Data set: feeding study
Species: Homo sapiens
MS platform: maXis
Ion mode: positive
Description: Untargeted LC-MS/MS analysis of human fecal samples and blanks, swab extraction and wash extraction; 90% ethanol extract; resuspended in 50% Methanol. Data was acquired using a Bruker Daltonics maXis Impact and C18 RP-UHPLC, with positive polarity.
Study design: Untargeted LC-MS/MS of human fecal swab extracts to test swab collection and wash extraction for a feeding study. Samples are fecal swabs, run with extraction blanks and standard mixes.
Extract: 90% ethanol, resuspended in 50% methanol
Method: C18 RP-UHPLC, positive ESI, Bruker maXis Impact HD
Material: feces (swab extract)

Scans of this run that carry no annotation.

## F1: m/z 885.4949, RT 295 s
343.159 Th / 4
344.160 Th / 1
468.240 Th / 3
633.317 Th / 1
634.321 Th / 1
635.332 Th / 2
686.383 Th / 1
759.407 Th / 3
760.414 Th / 13
761.418 Th / 6
762.421 Th / 2
882.467 Th / 1
883.479 Th / 19
885.495 Th / 100

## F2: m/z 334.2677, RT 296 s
91.052 Th / 58
92.056 Th / 7
242.207 Th / 92
243.209 Th / 10
334.267 Th / 100

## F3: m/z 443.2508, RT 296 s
83.084 Th / 27
124.072 Th / 5
125.079 Th / 7
126.089 Th / 55
150.088 Th / 7
152.067 Th / 7
166.082 Th / 5
261.105 Th / 25
325.149 Th / 10
343.159 Th / 100
344.162 Th / 24
376.197 Th / 6
377.203 Th / 7
380.710 Th / 5

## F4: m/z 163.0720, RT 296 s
77.037 Th / 29
78.041 Th / 4
95.046 Th / 10
105.031 Th / 100
106.033 Th / 10

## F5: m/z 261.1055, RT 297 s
79.055 Th / 6
97.064 Th / 8
109.062 Th / 16
109.099 Th / 8
119.085 Th / 9
123.075 Th / 12
137.094 Th / 7
139.006 Th / 10
159.120 Th / 6
169.087 Th / 7
175.028 Th / 7
177.119 Th / 6
259.110 Th / 10
261.107 Th / 100

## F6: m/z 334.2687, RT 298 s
91.053 Th / 81
92.055 Th / 4
93.066 Th / 7
109.063 Th / 4
119.083 Th / 10
123.080 Th / 6
125.006 Th / 7
135.079 Th / 4
161.071 Th / 4
161.095 Th / 4
242.207 Th / 100
243.214 Th / 11
277.107 Th / 4
334.268 Th / 88

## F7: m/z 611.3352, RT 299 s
108.078 Th / 6
148.074 Th / 6
150.089 Th / 33
166.084 Th / 13
168.099 Th / 100
169.102 Th / 11
180.098 Th / 17
275.171 Th / 37
276.174 Th / 8
293.182 Th / 68
294.186 Th / 14
301.150 Th / 12
302.153 Th / 5
305.144 Th / 8

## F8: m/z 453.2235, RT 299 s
121.099 Th / 20
133.099 Th / 61
145.098 Th / 47
147.114 Th / 38
159.114 Th / 59
161.130 Th / 34
173.130 Th / 31
180.100 Th / 24
185.130 Th / 22
199.146 Th / 32
209.076 Th / 20
213.159 Th / 21
355.258 Th / 100
356.263 Th / 37

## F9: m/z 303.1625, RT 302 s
124.072 Th / 11
148.071 Th / 7
166.081 Th / 13
180.098 Th / 11
214.104 Th / 8
215.113 Th / 13
215.148 Th / 7
226.117 Th / 8
228.120 Th / 13
229.128 Th / 8
230.135 Th / 12
243.143 Th / 100
244.146 Th / 17
303.162 Th / 19

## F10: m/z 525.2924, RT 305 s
123.039 Th / 6
165.084 Th / 8
179.064 Th / 9
180.097 Th / 10
209.073 Th / 10
233.124 Th / 7
237.105 Th / 7
275.135 Th / 7
295.141 Th / 7
340.194 Th / 24
382.203 Th / 9
400.212 Th / 100
401.215 Th / 36
525.291 Th / 8

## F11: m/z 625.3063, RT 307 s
180.098 Th / 3
329.161 Th / 4
464.205 Th / 8
477.977 Th / 5
482.217 Th / 9
483.223 Th / 3
500.223 Th / 6
501.229 Th / 3
539.990 Th / 14
589.285 Th / 4
607.294 Th / 3
622.013 Th / 100
623.015 Th / 26
625.307 Th / 5

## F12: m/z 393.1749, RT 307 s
135.109 Th / 11
138.052 Th / 13
149.020 Th / 10
159.114 Th / 10
229.127 Th / 14
238.045 Th / 22
280.129 Th / 17
282.145 Th / 28
289.147 Th / 35
322.144 Th / 13
336.153 Th / 11
365.179 Th / 100
366.182 Th / 20
393.174 Th / 50

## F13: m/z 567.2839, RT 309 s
175.143 Th / 5
189.158 Th / 5
235.163 Th / 4
317.203 Th / 7
487.329 Th / 100
488.333 Th / 34
489.335 Th / 6
567.284 Th / 15

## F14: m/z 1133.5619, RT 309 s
487.329 Th / 100
488.334 Th / 31
489.336 Th / 6
567.285 Th / 64
568.289 Th / 19
569.287 Th / 8
973.653 Th / 7
974.656 Th / 4

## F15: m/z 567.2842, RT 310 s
173.128 Th / 3
175.143 Th / 5
180.097 Th / 3
189.159 Th / 5
235.163 Th / 6
317.204 Th / 7
423.316 Th / 3
469.319 Th / 4
487.329 Th / 100
488.333 Th / 34
489.337 Th / 6
567.283 Th / 18

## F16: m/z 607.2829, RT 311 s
123.039 Th / 8
166.083 Th / 11
168.098 Th / 11
180.098 Th / 11
197.074 Th / 11
280.130 Th / 10
289.146 Th / 27
301.148 Th / 9
365.180 Th / 91
366.183 Th / 22
367.174 Th / 8
393.175 Th / 100
394.179 Th / 24
484.230 Th / 15

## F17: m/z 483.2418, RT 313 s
123.037 Th / 8
123.076 Th / 7
133.099 Th / 9
159.113 Th / 8
162.108 Th / 100
173.127 Th / 12
180.096 Th / 9
181.079 Th / 10
226.171 Th / 14
233.146 Th / 11
267.114 Th / 13
424.167 Th / 13
455.301 Th / 7
467.303 Th / 15

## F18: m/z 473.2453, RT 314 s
109.098 Th / 8
123.075 Th / 8
135.114 Th / 12
147.112 Th / 9
149.129 Th / 11
161.128 Th / 12
163.143 Th / 10
175.143 Th / 8
195.133 Th / 11
275.193 Th / 10
357.271 Th / 100
358.274 Th / 35
470.279 Th / 9
471.293 Th / 19

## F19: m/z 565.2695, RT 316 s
173.128 Th / 6
175.144 Th / 8
189.159 Th / 10
217.154 Th / 10
235.165 Th / 6
317.205 Th / 13
421.301 Th / 8
439.310 Th / 8
485.315 Th / 27
486.317 Th / 10
487.331 Th / 47
488.334 Th / 11
519.267 Th / 7
565.270 Th / 100

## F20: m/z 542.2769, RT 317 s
123.039 Th / 4
162.108 Th / 100
163.112 Th / 10
255.142 Th / 3
339.167 Th / 4
381.173 Th / 3
422.234 Th / 13
483.205 Th / 9

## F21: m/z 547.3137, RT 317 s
123.039 Th / 5
123.078 Th / 5
162.109 Th / 13
209.073 Th / 4
255.143 Th / 34
256.144 Th / 7
271.137 Th / 4
362.214 Th / 6
420.216 Th / 6
422.234 Th / 100
423.235 Th / 32
424.242 Th / 6
545.311 Th / 4
547.313 Th / 26

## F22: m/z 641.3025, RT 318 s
123.039 Th / 17
137.053 Th / 11
209.074 Th / 18
223.088 Th / 17
301.148 Th / 100
302.152 Th / 24
303.126 Th / 13
303.164 Th / 12
341.148 Th / 13
429.153 Th / 24
431.171 Th / 25
432.172 Th / 15
516.221 Th / 27
517.226 Th / 13

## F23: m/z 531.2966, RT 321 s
85.026 Th / 30
109.098 Th / 12
123.038 Th / 17
123.077 Th / 21
126.089 Th / 11
137.093 Th / 13
181.081 Th / 10
197.074 Th / 18
207.169 Th / 11
237.106 Th / 14
255.114 Th / 13
271.111 Th / 11
309.199 Th / 47
531.296 Th / 100

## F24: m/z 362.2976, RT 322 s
91.052 Th / 67
92.055 Th / 6
270.237 Th / 100
271.241 Th / 15
362.297 Th / 100

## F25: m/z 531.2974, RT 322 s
85.027 Th / 32
97.062 Th / 11
123.038 Th / 17
123.077 Th / 15
137.056 Th / 17
137.094 Th / 11
181.080 Th / 21
197.075 Th / 15
207.169 Th / 12
209.076 Th / 11
249.102 Th / 12
255.114 Th / 15
309.199 Th / 53
531.298 Th / 100

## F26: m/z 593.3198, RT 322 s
123.039 Th / 3
124.073 Th / 5
180.097 Th / 100
181.100 Th / 11
303.164 Th / 54
304.167 Th / 10
343.157 Th / 11
344.165 Th / 7
345.171 Th / 6
468.241 Th / 11
469.246 Th / 4
470.253 Th / 10
471.259 Th / 4
591.293 Th / 3

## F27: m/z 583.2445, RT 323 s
123.038 Th / 17
123.076 Th / 15
137.054 Th / 19
137.092 Th / 13
179.101 Th / 13
209.075 Th / 16
267.112 Th / 14
271.107 Th / 14
297.118 Th / 100
298.118 Th / 21
299.134 Th / 13
311.133 Th / 13
507.297 Th / 52
583.245 Th / 74

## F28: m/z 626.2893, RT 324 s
343.157 Th / 23
344.164 Th / 50
345.173 Th / 58
407.085 Th / 29
425.089 Th / 18
470.255 Th / 100
471.258 Th / 35
507.297 Th / 17
532.164 Th / 60
534.162 Th / 25
593.320 Th / 21
595.337 Th / 63
596.338 Th / 25
623.020 Th / 56

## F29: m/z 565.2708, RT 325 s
121.097 Th / 4
159.114 Th / 6
173.128 Th / 9
175.143 Th / 8
189.160 Th / 7
217.156 Th / 6
291.167 Th / 5
421.302 Th / 6
467.305 Th / 12
468.309 Th / 4
485.318 Th / 15
519.263 Th / 5
563.352 Th / 4
565.271 Th / 100

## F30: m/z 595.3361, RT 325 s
124.073 Th / 3
180.098 Th / 100
181.101 Th / 11
303.164 Th / 29
304.167 Th / 6
305.178 Th / 4
345.174 Th / 3
470.255 Th / 6
